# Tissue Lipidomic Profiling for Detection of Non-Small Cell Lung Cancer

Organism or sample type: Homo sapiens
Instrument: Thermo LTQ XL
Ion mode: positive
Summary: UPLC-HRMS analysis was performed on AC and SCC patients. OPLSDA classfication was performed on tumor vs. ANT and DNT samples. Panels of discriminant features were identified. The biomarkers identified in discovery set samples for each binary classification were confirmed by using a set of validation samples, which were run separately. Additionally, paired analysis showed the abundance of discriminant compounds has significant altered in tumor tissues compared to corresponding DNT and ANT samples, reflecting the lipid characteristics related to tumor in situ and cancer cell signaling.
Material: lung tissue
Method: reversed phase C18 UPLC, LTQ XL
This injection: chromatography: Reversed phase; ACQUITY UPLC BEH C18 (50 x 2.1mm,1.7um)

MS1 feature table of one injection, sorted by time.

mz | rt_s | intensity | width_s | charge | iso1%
790.7082 | 963 | 1.1e4 | 9 | 1 | 34
228.1981 | 963 | 8.0e3 | 48 | - | -
267.9851 | 963 | 5.7e3 | 48 | - | -
100.1125 | 963 | 5.1e3 | 76 | - | -
384.9377 | 963 | 4.4e3 | 57 | - | -
244.1933 | 965 | 1.5e4 | 48 | - | -
251.1460 | 965 | 9.4e3 | 68 | - | -
866.7273 | 965 | 7.5e3 | 15 | 1 | 56
272.9406 | 965 | 6.2e3 | 53 | - | -
301.1435 | 965 | 5.3e3 | 24 | - | -
102.1300 | 965 | 5.0e3 | 17 | - | -
150.1134 | 965 | 4.7e3 | 18 | - | -
896.7176 | 966 | 1.0e4 | 7 | 1 | 55
265.1981 | 966 | 6.0e3 | 68 | - | -
187.1279 | 968 | 5.8e3 | 65 | - | -
874.7290 | 968 | 4.4e3 | 8 | 1 | 51
994.7956 | 969 | 5.3e4 | 5 | 1 | 44
107.6441 | 969 | 1.3e4 | 5 | - | -
118.1233 | 969 | 6.2e3 | 63 | - | -
973.7305 | 969 | 6.0e3 | 7 | 1 | 79
842.7304 | 970 | 1.8e4 | 12 | - | -
869.7521 | 972 | 3.3e4 | 15 | 1 | 20
994.3376 | 972 | 2.3e4 | 8 | 1 | 92
678.6811 | 972 | 1.7e4 | 7 | 1 | 38
967.8256 | 972 | 1.3e4 | 8 | 1 | 47
942.8299 | 972 | 5.8e3 | 9 | 1 | 31
125.5941 | 973 | 3.3e4 | 7 | - | -
125.4832 | 973 | 3.3e4 | 7 | 3 | 28
125.3721 | 973 | 2.8e4 | 5 | - | -
125.7052 | 973 | 2.0e4 | 5 | - | -
941.8107 | 973 | 1.8e4 | 9 | 1 | 57
967.8459 | 973 | 4.2e3 | 9 | 1 | 71
885.6813 | 974 | 5.4e4 | 8 | 1 | 44
863.6987 | 974 | 9.5e3 | 8 | 1 | 61
908.7545 | 974 | 9.2e3 | 8 | 1 | 64
899.7144 | 974 | 7.3e3 | 14 | 1 | 61
901.6517 | 974 | 5.8e3 | 8 | 1 | 64
104.9774 | 976 | 1.6e4 | 7 | - | -
1020.8067 | 976 | 1.1e4 | 7 | 1 | 76
947.7855 | 976 | 5.5e3 | 5 | - | -
949.7286 | 976 | 5.4e3 | 8 | 1 | 62
908.7715 | 976 | 4.4e3 | 9 | 1 | 58
105.0889 | 977 | 9.3e3 | 7 | - | -
968.7947 | 977 | 5.2e3 | 7 | - | -
212.1510 | 977 | 4.5e3 | 16 | - | -
886.7003 | 977 | 4.2e3 | 11 | 1 | 41
919.7789 | 978 | 6.2e3 | 8 | - | -
815.7187 | 978 | 5.2e3 | 8 | - | -
107.8680 | 980 | 5.6e3 | 5 | - | -
172.1348 | 981 | 6.4e3 | 65 | - | -
168.1245 | 982 | 9.0e3 | 38 | - | -
941.7030 | 982 | 4.5e3 | 8 | 1 | 56
102.4221 | 984 | 2.0e4 | 8 | - | -
1022.8229 | 984 | 1.5e4 | 8 | 1 | 66
925.7306 | 984 | 1.3e4 | 7 | 1 | 61
766.6963 | 984 | 1.1e4 | 9 | 1 | 49
925.7496 | 984 | 7.1e3 | 11 | 1 | 66
110.7588 | 984 | 6.9e3 | 5 | - | -
1465.0015 | 984 | 4.9e3 | 19 | - | -
766.7114 | 984 | 4.8e3 | 8 | 1 | 45
740.6795 | 985 | 6.5e3 | 8 | 1 | 48
1071.3738 | 985 | 4.7e3 | 5 | - | -
818.7328 | 986 | 4.0e4 | 9 | 1 | 34
133.8187 | 986 | 3.2e4 | 7 | - | -
133.7078 | 986 | 3.0e4 | 7 | - | -
792.7149 | 986 | 2.6e4 | 8 | 1 | 33
133.5967 | 986 | 2.6e4 | 5 | - | -
133.9298 | 986 | 2.1e4 | 5 | - | -
1069.3567 | 986 | 1.3e4 | 7 | 1 | 70
1068.3548 | 986 | 1.1e4 | 8 | - | -
236.1154 | 986 | 8.2e3 | 72 | - | -
849.6996 | 986 | 4.9e3 | 8 | 1 | 55
951.7451 | 986 | 4.4e3 | 9 | 1 | 80
875.7167 | 988 | 7.9e3 | 12 | - | -
1068.3776 | 988 | 5.3e3 | 7 | - | -
1466.0062 | 988 | 4.2e3 | 20 | - | -
901.7339 | 989 | 3.7e4 | 7 | 1 | 39
902.7565 | 989 | 4.0e3 | 8 | - | -
899.7899 | 991 | 5.9e4 | 7 | 1 | 6
917.7056 | 991 | 7.5e3 | 8 | 1 | 50
870.7982 | 991 | 5.0e3 | 12 | - | -
1491.0212 | 992 | 2.1e4 | 15 | 1 | 91
108.0922 | 992 | 1.1e4 | 8 | - | -
108.2036 | 992 | 6.6e3 | 7 | - | -
876.7200 | 992 | 4.8e3 | 11 | 1 | 34
896.7417 | 993 | 8.4e3 | 9 | 1 | 65
102.3108 | 995 | 3.7e4 | 8 | - | -
102.4223 | 995 | 2.4e4 | 8 | - | -
105.2014 | 995 | 2.0e4 | 15 | - | -
105.3129 | 995 | 1.3e4 | 14 | - | -
969.8404 | 995 | 5.8e3 | 8 | 1 | 58
163.0058 | 997 | 3.6e4 | 14 | - | -
163.1172 | 997 | 3.3e4 | 14 | - | -
105.4254 | 997 | 2.9e4 | 11 | - | -
1441.0061 | 997 | 1.9e4 | 14 | 1 | 89
163.2287 | 997 | 1.3e4 | 12 | - | -
1450.9992 | 997 | 1.2e4 | 16 | - | -
806.7281 | 997 | 5.9e3 | 11 | 1 | 66
780.7124 | 997 | 5.6e3 | 12 | 1 | 46
1050.8548 | 997 | 5.2e3 | 7 | - | -
